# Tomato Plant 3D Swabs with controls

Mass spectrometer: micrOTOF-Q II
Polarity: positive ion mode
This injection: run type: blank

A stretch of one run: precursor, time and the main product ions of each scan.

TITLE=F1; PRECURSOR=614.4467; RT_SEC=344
372.177 / 2
390.190 / 12
391.191 / 2
502.314 / 36
503.318 / 12
504.321 / 1
558.381 / 2
614.441 / 100

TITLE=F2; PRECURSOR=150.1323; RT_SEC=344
120.082 / 2
134.098 / 10
135.106 / 50
136.109 / 6
150.129 / 100

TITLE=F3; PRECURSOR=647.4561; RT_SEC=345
293.065 / 1
346.272 / 2
405.191 / 3
406.192 / 1
423.203 / 9
424.205 / 2
425.195 / 1
517.316 / 6
518.323 / 2
535.326 / 26
536.329 / 9
537.333 / 2
538.332 / 1
589.425 / 1
645.399 / 1
647.452 / 100

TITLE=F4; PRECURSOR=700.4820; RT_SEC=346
228.146 / 15
256.137 / 14
302.144 / 20
320.154 / 37
321.156 / 13
375.189 / 21
376.190 / 17
416.205 / 16
459.321 / 34
472.275 / 17
477.259 / 13
487.318 / 14
488.309 / 13
505.329 / 12
528.329 / 26
529.334 / 15
588.355 / 16
589.380 / 76
590.388 / 23
640.453 / 43
641.459 / 24
700.476 / 100

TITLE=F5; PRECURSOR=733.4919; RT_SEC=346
150.131 / 16
279.086 / 11
297.098 / 11
305.172 / 10
319.093 / 8
391.286 / 7
431.207 / 10
449.217 / 23
450.213 / 9
491.228 / 7
561.339 / 42
562.350 / 18
618.412 / 6
621.363 / 21
622.359 / 9
669.428 / 10
673.468 / 77
674.469 / 50
675.489 / 9
730.525 / 10
731.553 / 15
733.490 / 100

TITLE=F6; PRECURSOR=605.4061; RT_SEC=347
150.130 / 37
164.143 / 7
225.081 / 12
310.209 / 9
313.185 / 9
379.204 / 6
381.161 / 8
433.255 / 10
434.280 / 8
435.289 / 7
467.377 / 6
470.358 / 6
493.280 / 24
494.296 / 10
497.279 / 7
539.380 / 13
545.375 / 22
563.363 / 26
564.367 / 15
602.448 / 22
603.433 / 11
605.403 / 100

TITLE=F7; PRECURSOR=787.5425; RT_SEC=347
259.151 / 13
273.176 / 9
277.161 / 24
278.142 / 10
305.150 / 15
346.165 / 16
351.217 / 13
361.227 / 9
362.206 / 9
481.288 / 9
485.323 / 22
497.328 / 10
545.358 / 10
554.342 / 9
555.347 / 10
593.408 / 11
615.395 / 23
705.530 / 42
726.485 / 12
727.523 / 86
728.523 / 46
787.540 / 100

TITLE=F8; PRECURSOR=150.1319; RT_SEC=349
120.082 / 3
134.097 / 13
135.106 / 44
136.109 / 6
150.130 / 100

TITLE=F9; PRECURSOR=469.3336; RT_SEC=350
171.005 / 3
329.176 / 11
454.422 / 2
466.355 / 3
467.096 / 2
467.376 / 17
469.330 / 100

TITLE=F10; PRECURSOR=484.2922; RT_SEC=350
244.074 / 3
316.105 / 2
374.220 / 3
481.267 / 2
481.399 / 4
482.272 / 2
482.464 / 4
484.289 / 100

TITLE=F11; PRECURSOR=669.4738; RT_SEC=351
162.027 / 1
279.140 / 1
325.167 / 2
358.755 / 1
381.207 / 1
438.277 / 1
465.323 / 1
469.323 / 2
470.326 / 1
493.322 / 1
494.342 / 1
552.357 / 1
554.353 / 1
605.461 / 1
615.745 / 1
653.755 / 1
656.038 / 1
664.477 / 1
665.482 / 5
666.486 / 8
667.476 / 3
669.467 / 100

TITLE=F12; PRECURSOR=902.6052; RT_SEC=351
257.115 / 10
285.115 / 22
303.129 / 21
313.115 / 13
314.183 / 17
324.156 / 11
331.128 / 12
342.176 / 22
349.131 / 32
360.183 / 10
370.164 / 11
670.429 / 34
730.451 / 19
782.554 / 21
783.553 / 18
840.585 / 15
841.572 / 12
842.579 / 34
843.579 / 28
845.544 / 15
900.585 / 27
902.599 / 100

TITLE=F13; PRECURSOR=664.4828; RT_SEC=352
260.131 / 11
278.140 / 24
324.149 / 10
334.204 / 16
336.209 / 8
380.205 / 18
390.266 / 18
391.266 / 8
394.222 / 8
398.218 / 8
436.279 / 8
440.235 / 12
446.325 / 14
492.332 / 15
507.342 / 8
508.377 / 8
510.340 / 10
550.372 / 31
552.354 / 62
553.353 / 18
662.499 / 62
664.481 / 100

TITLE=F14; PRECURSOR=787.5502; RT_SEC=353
150.125 / 20
259.146 / 10
277.158 / 17
305.153 / 74
306.153 / 13
307.162 / 10
332.232 / 13
361.212 / 25
417.277 / 15
486.349 / 10
572.409 / 13
593.405 / 15
615.404 / 39
616.414 / 10
675.411 / 12
705.543 / 35
706.553 / 26
707.564 / 12
727.528 / 90
728.528 / 49
785.539 / 14
787.544 / 100

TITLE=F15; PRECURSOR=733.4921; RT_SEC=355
233.088 / 3
279.089 / 13
280.092 / 3
297.099 / 6
449.218 / 6
505.276 / 4
506.275 / 3
509.236 / 4
561.337 / 14
562.346 / 5
617.402 / 4
618.402 / 5
619.405 / 3
621.362 / 18
622.377 / 6
623.376 / 3
673.464 / 19
674.465 / 10
675.475 / 4
730.524 / 12
731.530 / 8
733.488 / 100

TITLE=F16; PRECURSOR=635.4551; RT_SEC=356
409.186 / 2
411.203 / 3
467.254 / 2
497.364 / 3
521.310 / 10
522.305 / 4
523.323 / 17
524.329 / 7
525.336 / 1
577.378 / 2
579.380 / 1
633.435 / 26
635.451 / 100

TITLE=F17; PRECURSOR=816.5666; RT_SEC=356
150.128 / 10
259.101 / 10
277.111 / 9
287.094 / 9
293.174 / 9
305.104 / 10
316.157 / 12
320.150 / 10
323.116 / 23
362.169 / 10
532.292 / 8
642.395 / 8
644.413 / 28
645.425 / 10
647.378 / 12
699.487 / 9
754.530 / 9
756.538 / 30
757.545 / 17
759.505 / 25
814.551 / 29
816.559 / 100

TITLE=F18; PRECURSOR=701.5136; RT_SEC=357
150.131 / 15
158.968 / 10
302.113 / 7
320.147 / 7
375.186 / 8
438.290 / 9
482.267 / 7
488.311 / 13
497.268 / 11
498.263 / 8
523.322 / 9
589.379 / 7
594.411 / 11
635.449 / 28
636.470 / 10
640.447 / 14
641.464 / 8
697.987 / 10
698.492 / 100
698.990 / 98
699.487 / 75
700.004 / 18

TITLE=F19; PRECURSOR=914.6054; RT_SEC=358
308.168 / 18
314.177 / 24
326.175 / 23
332.189 / 23
344.186 / 13
354.171 / 18
360.182 / 12
372.180 / 17
378.190 / 13
382.163 / 14
400.177 / 25
418.190 / 21
570.300 / 16
682.431 / 37
684.447 / 16
742.460 / 18
794.555 / 16
854.574 / 54
855.591 / 28
856.592 / 44
857.597 / 12
914.597 / 100

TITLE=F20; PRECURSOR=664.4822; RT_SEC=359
136.113 / 100
137.117 / 11
150.131 / 8
314.201 / 4
326.125 / 6
334.204 / 5
336.205 / 7
394.226 / 4
440.222 / 6
552.347 / 4
553.352 / 12
554.368 / 4
601.469 / 4
661.478 / 7
662.495 / 15
664.489 / 20

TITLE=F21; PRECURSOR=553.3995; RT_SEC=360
263.203 / 5
313.185 / 100
314.188 / 18
315.184 / 5

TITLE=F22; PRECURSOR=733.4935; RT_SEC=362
233.085 / 8
251.098 / 17
261.074 / 13
279.087 / 99
280.095 / 12
294.140 / 11
297.098 / 22
391.278 / 16
477.333 / 13
478.323 / 16
505.268 / 9
509.222 / 10
561.348 / 32
562.344 / 9
617.399 / 10
618.403 / 12
621.358 / 12
673.468 / 37
674.466 / 25
730.526 / 22
731.533 / 20
733.487 / 100

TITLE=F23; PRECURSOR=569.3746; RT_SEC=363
329.179 / 49
401.196 / 100

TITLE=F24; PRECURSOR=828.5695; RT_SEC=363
260.166 / 19
270.154 / 13
288.164 / 20
306.175 / 15
328.155 / 13
334.168 / 31
374.162 / 23
486.293 / 17
544.288 / 21
546.300 / 17
598.411 / 25
656.414 / 22
657.423 / 15
658.426 / 32
710.535 / 13
716.433 / 16
718.448 / 16
768.545 / 43
769.546 / 15
770.553 / 71
771.562 / 26
828.568 / 100

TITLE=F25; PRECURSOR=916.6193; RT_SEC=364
269.159 / 17
303.128 / 14
314.171 / 37
321.135 / 20
354.175 / 12
358.166 / 15
360.182 / 27
372.186 / 14
378.193 / 19
512.302 / 17
572.327 / 14
624.426 / 21
684.442 / 14
743.468 / 13
744.467 / 18
796.576 / 15
854.571 / 15
855.596 / 29
856.597 / 52
857.598 / 19
914.598 / 43
916.614 / 100

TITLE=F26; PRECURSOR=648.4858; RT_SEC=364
286.145 / 6
304.159 / 5
378.229 / 4
405.193 / 4
423.203 / 23
424.206 / 4
461.250 / 4
479.260 / 5
535.326 / 100
536.328 / 27
537.331 / 10
591.389 / 7

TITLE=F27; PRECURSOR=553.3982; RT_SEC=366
263.202 / 5
313.185 / 100
314.188 / 19
315.183 / 6
553.391 / 36

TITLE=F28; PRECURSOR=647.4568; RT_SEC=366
213.078 / 1
286.149 / 1
304.156 / 1
349.130 / 1
365.190 / 1
423.200 / 7
424.208 / 1
425.208 / 1
461.246 / 1
477.315 / 2
479.262 / 2
535.325 / 23
536.327 / 8
537.336 / 6
538.341 / 1
589.444 / 3
590.451 / 1
591.385 / 2
592.398 / 1
647.453 / 100

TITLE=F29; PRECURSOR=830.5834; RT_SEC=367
260.165 / 6
270.150 / 6
277.113 / 7
288.162 / 16
295.122 / 8
334.168 / 26
335.175 / 5
352.177 / 7
486.283 / 18
546.309 / 8
598.409 / 19
656.409 / 6
658.431 / 16
659.432 / 7
710.534 / 7
718.449 / 9
768.543 / 7
770.556 / 42
771.556 / 17
773.521 / 6
828.563 / 16
830.577 / 100

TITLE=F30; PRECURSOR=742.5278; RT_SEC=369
212.122 / 19
244.134 / 14
251.095 / 29
269.104 / 19
305.179 / 18
308.152 / 37
348.144 / 11
460.267 / 42
515.329 / 11
518.272 / 13
570.373 / 11
572.390 / 81
573.391 / 13
575.361 / 14
630.400 / 36
631.402 / 14
632.416 / 28
635.377 / 11
684.520 / 95
685.516 / 24
687.479 / 24
742.523 / 100

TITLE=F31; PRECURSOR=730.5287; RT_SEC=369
207.136 / 11
250.147 / 32
279.086 / 11
293.174 / 85
294.161 / 13
349.251 / 16
359.238 / 14
378.275 / 15
391.281 / 21
477.317 / 17
515.366 / 11
558.367 / 11
575.431 / 13
615.389 / 14
618.394 / 14
673.469 / 12
727.013 / 10
727.514 / 77
728.007 / 70
728.510 / 60
729.013 / 20
730.528 / 100

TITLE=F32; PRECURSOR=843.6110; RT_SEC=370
150.130 / 23
254.159 / 36
272.168 / 15
273.155 / 16
279.088 / 17
282.147 / 21
300.165 / 50
318.172 / 38
328.156 / 43
346.168 / 67
347.167 / 27
364.177 / 27
498.281 / 51
558.307 / 19
610.408 / 27
611.407 / 16
670.426 / 43
730.456 / 23
731.458 / 17
782.560 / 100
783.570 / 37
784.579 / 15

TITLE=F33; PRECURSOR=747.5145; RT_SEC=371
187.079 / 8
205.089 / 10
233.085 / 13
251.097 / 29
269.105 / 33
308.152 / 7
403.212 / 10
460.267 / 8
463.234 / 10
515.335 / 15
572.395 / 16
575.358 / 23
627.461 / 10
632.415 / 8
635.377 / 11
684.520 / 18
685.524 / 10
687.483 / 38
688.491 / 17
744.543 / 46
745.546 / 30
747.508 / 100

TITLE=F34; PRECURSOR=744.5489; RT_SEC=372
251.096 / 16
269.105 / 11
290.140 / 5
308.150 / 15
348.142 / 4
460.268 / 14
515.339 / 4
520.291 / 4
570.376 / 5
572.392 / 24
573.401 / 8
575.360 / 9
630.399 / 8
632.414 / 16
633.416 / 8
635.383 / 5
684.520 / 29
685.522 / 12
687.484 / 16
688.497 / 4
742.522 / 21
744.542 / 100

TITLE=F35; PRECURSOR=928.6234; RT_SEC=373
298.179 / 15
303.173 / 15
321.181 / 14
326.175 / 32
344.189 / 27
349.176 / 14
354.170 / 12
367.188 / 16
372.182 / 30
390.190 / 30
479.312 / 11
524.293 / 13
584.331 / 12
636.420 / 14
696.447 / 14
756.468 / 21
757.493 / 15
809.598 / 22
868.599 / 39
869.618 / 60
870.622 / 40
928.615 / 100

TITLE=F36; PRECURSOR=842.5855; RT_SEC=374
254.155 / 9
272.164 / 7
282.152 / 14
300.162 / 18
318.172 / 13
328.155 / 8
346.167 / 35
347.168 / 10
364.176 / 10
386.157 / 6
498.282 / 20
558.303 / 11
610.404 / 17
611.410 / 9
670.426 / 20
671.432 / 7
722.534 / 9
730.449 / 9
782.553 / 27
783.560 / 20
784.562 / 6
842.574 / 100

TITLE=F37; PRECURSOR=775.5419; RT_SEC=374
136.111 / 11
150.133 / 34
158.966 / 16
280.153 / 11
335.213 / 17
392.218 / 10
477.218 / 10
478.318 / 9
533.255 / 24
551.276 / 29
590.338 / 9
608.884 / 12
645.396 / 27
646.405 / 17
660.828 / 9
663.408 / 100
664.404 / 34
665.430 / 17
730.543 / 9
771.588 / 16
772.577 / 9
773.605 / 14

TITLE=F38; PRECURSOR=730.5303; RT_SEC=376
207.067 / 3
225.077 / 5
293.168 / 3
377.191 / 6
391.278 / 3
437.226 / 4
489.323 / 6
549.337 / 13
550.344 / 9
601.445 / 10
661.469 / 75
662.474 / 30
663.479 / 10
664.479 / 4
727.512 / 88
728.014 / 100
728.515 / 39
729.021 / 28
730.526 / 5

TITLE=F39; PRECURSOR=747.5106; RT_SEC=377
205.089 / 27
233.084 / 23
251.095 / 100
252.098 / 22
269.105 / 17
403.217 / 6
463.233 / 11
515.339 / 8
572.393 / 7
575.354 / 24
576.372 / 8
632.412 / 8
635.380 / 8
636.398 / 7
684.516 / 8
685.518 / 7
687.484 / 30
688.504 / 22
689.511 / 9
744.541 / 37
745.545 / 19
747.505 / 64

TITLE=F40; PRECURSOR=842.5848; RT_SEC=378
254.162 / 9
272.168 / 10
282.152 / 14
300.162 / 26
318.173 / 10
328.153 / 11
346.169 / 34
364.179 / 10
386.156 / 9
498.284 / 16
499.293 / 8
558.308 / 15
610.407 / 25
611.411 / 11
670.432 / 27
722.544 / 14
730.457 / 11
761.605 / 11
782.553 / 29
783.578 / 40
784.586 / 16
842.579 / 100

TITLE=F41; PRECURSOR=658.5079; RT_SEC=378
161.063 / 8
179.073 / 9
189.059 / 5
197.084 / 4
207.068 / 13
225.080 / 47
243.088 / 4
265.073 / 3
377.197 / 23
434.252 / 10
437.217 / 8
489.321 / 52
490.323 / 8
544.363 / 4
546.378 / 27
547.383 / 10
549.343 / 54
550.342 / 9
601.446 / 84
602.448 / 13
656.489 / 7
658.505 / 100

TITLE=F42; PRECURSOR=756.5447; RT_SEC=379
246.154 / 5
256.136 / 7
274.146 / 8
292.157 / 3
302.141 / 7
317.179 / 4
320.154 / 32
321.157 / 5
360.145 / 7
472.268 / 22
473.272 / 8
501.320 / 2
532.289 / 4
584.394 / 25
585.399 / 11
644.416 / 14
645.419 / 7
647.450 / 3
696.520 / 29
697.522 / 11
698.527 / 3
756.543 / 100

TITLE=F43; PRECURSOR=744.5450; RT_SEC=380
223.092 / 20
233.087 / 25
251.093 / 67
308.160 / 19
403.217 / 21
463.241 / 18
554.397 / 22
570.380 / 19
572.401 / 17
575.390 / 17
576.406 / 16
577.425 / 19
631.406 / 21
632.414 / 36
666.540 / 31
682.504 / 43
683.502 / 22
684.536 / 25
687.489 / 42
688.509 / 60
742.527 / 45
744.539 / 100

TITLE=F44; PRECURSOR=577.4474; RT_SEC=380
165.156 / 5
251.161 / 6
273.200 / 6
295.194 / 10
405.319 / 10
463.335 / 6
464.296 / 5
478.348 / 6
515.422 / 5
516.405 / 4
517.421 / 6
574.416 / 4
575.429 / 38
575.724 / 24
577.442 / 100

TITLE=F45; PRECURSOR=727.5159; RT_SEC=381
150.127 / 3
225.073 / 3
312.255 / 4
549.344 / 4
554.408 / 6
601.465 / 3
657.475 / 5
658.494 / 19
659.495 / 6
661.464 / 100
662.468 / 33
666.525 / 7
667.540 / 5
668.549 / 6
685.438 / 6
686.440 / 3
724.836 / 37
725.170 / 40
725.502 / 45
725.835 / 14
727.510 / 36

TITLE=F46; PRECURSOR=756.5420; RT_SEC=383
150.130 / 19
151.134 / 6
256.134 / 10
274.148 / 10
292.158 / 8
302.142 / 5
320.153 / 19
360.144 / 8
420.166 / 6
472.266 / 22
501.319 / 6
532.288 / 9
535.325 / 5
584.395 / 27
585.396 / 12
644.415 / 20
645.416 / 10
647.447 / 10
696.519 / 37
697.528 / 17
698.532 / 7
756.542 / 100

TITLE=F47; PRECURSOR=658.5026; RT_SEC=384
151.075 / 10
207.066 / 10
208.068 / 10
225.076 / 41
377.193 / 19
433.240 / 15
434.249 / 22
437.213 / 15
445.339 / 10
489.316 / 55
490.311 / 12
544.359 / 22
545.360 / 20
546.376 / 45
547.376 / 21
549.334 / 77
550.339 / 23
601.444 / 50
602.475 / 11
655.498 / 10
656.492 / 60
658.498 / 100

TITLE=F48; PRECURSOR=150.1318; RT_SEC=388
120.083 / 2
134.098 / 9
135.106 / 47
136.108 / 6
150.130 / 100

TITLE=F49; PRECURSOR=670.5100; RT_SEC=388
316.117 / 2
334.127 / 3
428.241 / 3
446.252 / 18
447.256 / 5
558.377 / 33
559.381 / 12
560.381 / 3
670.505 / 100

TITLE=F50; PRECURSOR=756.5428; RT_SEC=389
150.130 / 5
228.139 / 2
274.147 / 4
293.170 / 2
302.146 / 3
320.150 / 9
321.157 / 3
360.140 / 2
423.208 / 3
472.263 / 6
473.265 / 3
515.373 / 2
535.325 / 6
584.396 / 4
585.394 / 2
644.415 / 4
645.427 / 2
647.453 / 19
648.459 / 4
696.518 / 10
697.519 / 3
756.533 / 100

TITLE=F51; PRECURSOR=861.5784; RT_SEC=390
212.124 / 35
217.105 / 13
291.096 / 12
293.108 / 32
311.113 / 27
315.103 / 12
333.098 / 23
351.108 / 30
521.235 / 13
577.296 / 14
689.418 / 26
691.440 / 17
746.479 / 11
747.494 / 12
749.438 / 15
801.547 / 64
802.568 / 24
803.562 / 25
804.552 / 13
858.598 / 21
859.615 / 27
861.574 / 100

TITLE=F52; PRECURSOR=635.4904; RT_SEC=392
150.127 / 6
158.974 / 8
353.238 / 31
354.239 / 8
570.399 / 5
575.428 / 15
593.431 / 11
633.442 / 11
635.484 / 100

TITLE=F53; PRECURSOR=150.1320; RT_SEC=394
120.080 / 2
134.097 / 10
135.106 / 47
136.109 / 6
150.130 / 100

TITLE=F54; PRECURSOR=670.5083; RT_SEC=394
150.129 / 6
265.947 / 3
334.126 / 5
428.252 / 5
429.241 / 3
446.252 / 21
447.258 / 5
558.372 / 37
559.372 / 9
560.376 / 5
601.356 / 6
629.353 / 3
663.273 / 3
667.120 / 2
670.502 / 100

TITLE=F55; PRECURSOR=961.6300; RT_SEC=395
257.122 / 41
267.107 / 19
285.112 / 48
303.124 / 40
313.113 / 29
321.141 / 30
331.120 / 37
349.131 / 100
350.130 / 29
360.180 / 22
367.143 / 40
406.183 / 31
614.373 / 23
726.492 / 30
838.618 / 22
898.642 / 43
899.643 / 21
901.601 / 38
902.616 / 36
958.658 / 83
959.664 / 71
961.628 / 79

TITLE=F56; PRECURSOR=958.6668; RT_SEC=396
267.103 / 18
285.114 / 36
296.169 / 20
303.123 / 42
314.175 / 25
331.121 / 28
342.173 / 20
349.130 / 45
367.141 / 18
370.171 / 18
388.175 / 21
406.181 / 27
614.372 / 22
726.490 / 45
786.512 / 20
839.625 / 18
841.576 / 23
898.642 / 45
899.646 / 17
901.603 / 30
902.618 / 18
958.660 / 100

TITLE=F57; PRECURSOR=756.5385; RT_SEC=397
175.032 / 5
216.923 / 5
307.072 / 11
432.242 / 6
472.273 / 6
515.374 / 8
516.367 / 5
553.393 / 4
575.428 / 3
643.458 / 4
643.574 / 5
645.449 / 21
646.449 / 8
647.452 / 5
687.475 / 6
753.056 / 5
753.514 / 10
756.528 / 100

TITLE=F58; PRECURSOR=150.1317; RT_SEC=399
120.082 / 2
134.098 / 9
135.105 / 42
136.108 / 7
150.129 / 100

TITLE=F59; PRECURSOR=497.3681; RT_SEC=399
226.953 / 100
263.188 / 43
313.172 / 28
329.170 / 58
330.166 / 24
331.178 / 33
495.414 / 57

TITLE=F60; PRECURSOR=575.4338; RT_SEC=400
180.103 / 6
333.169 / 5
351.172 / 11
352.196 / 7
463.301 / 100
464.304 / 20
465.308 / 13
572.429 / 9
573.449 / 4
